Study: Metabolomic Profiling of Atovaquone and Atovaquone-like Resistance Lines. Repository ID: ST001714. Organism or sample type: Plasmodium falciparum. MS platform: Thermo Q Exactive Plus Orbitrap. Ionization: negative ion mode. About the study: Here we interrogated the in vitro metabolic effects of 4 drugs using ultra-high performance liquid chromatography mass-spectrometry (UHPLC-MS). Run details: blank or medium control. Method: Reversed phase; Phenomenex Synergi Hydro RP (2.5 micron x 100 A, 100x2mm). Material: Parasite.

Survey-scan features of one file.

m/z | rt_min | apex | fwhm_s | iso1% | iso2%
345.276 | 14.68 | 9.9e5 | 9 | 20 | -
374.255 | 14.68 | 8.1e5 | 10 | 20 | -
143.108 | 14.68 | 4.2e5 | 13 | - | -
288.182 | 14.71 | 4.1e6 | 12 | - | -
173.082 | 14.71 | 3.4e6 | 8 | 9 | 1
111.082 | 14.71 | 6.7e5 | 8 | 7 | -
388.271 | 14.73 | 1.2e6 | 17 | 21 | 2
274.166 | 14.74 | 5.9e5 | 12 | 14 | -
289.185 | 14.75 | 6.2e5 | 11 | - | -
186.113 | 14.75 | 5.1e5 | 7 | 8 | -
225.113 | 14.77 | 6.1e5 | 7 | - | -
335.108 | 14.80 | 1.3e6 | 9 | - | -
442.208 | 14.80 | 7.1e5 | 7 | 27 | -
297.134 | 14.81 | 6.8e7 | 7 | - | -
358.159 | 14.81 | 3.9e7 | 7 | - | -
457.245 | 14.81 | 1.2e7 | 8 | 24 | -
443.229 | 14.81 | 5.5e6 | 7 | 26 | 3
333.111 | 14.81 | 4.4e6 | 9 | - | -
471.224 | 14.81 | 2.0e6 | 8 | 24 | 4
603.261 | 14.81 | 1.4e6 | 6 | 35 | 8
584.381 | 14.81 | 1.2e6 | 8 | - | -
360.130 | 14.81 | 9.7e5 | 7 | 20 | -
360.162 | 14.81 | 5.4e5 | 8 | 13 | -
299.141 | 14.81 | 5.1e5 | 7 | 5 | -
602.265 | 14.81 | 4.5e5 | 7 | - | -
473.239 | 14.82 | 1.4e6 | 6 | 25 | 4
655.298 | 14.83 | 8.5e5 | 6 | 33 | 8
357.156 | 14.84 | 2.0e8 | 7 | - | -
298.138 | 14.84 | 1.1e7 | 7 | 5 | 1
343.140 | 14.84 | 1.0e7 | 9 | 18 | 1
175.097 | 14.84 | 7.7e6 | 9 | 9 | -
359.161 | 14.84 | 6.0e6 | 7 | - | -
385.187 | 14.84 | 5.1e6 | 9 | 22 | -
123.618 | 14.84 | 1.8e6 | 7 | - | -
595.276 | 14.84 | 1.1e6 | 6 | 33 | 7
487.218 | 14.84 | 4.8e5 | 6 | 29 | -
163.061 | 14.84 | 4.3e5 | 8 | - | -
453.213 | 14.84 | 1.2e6 | 6 | 21 | -
334.115 | 14.84 | 7.4e5 | 9 | - | -
159.066 | 14.84 | 4.9e5 | 2 | - | -
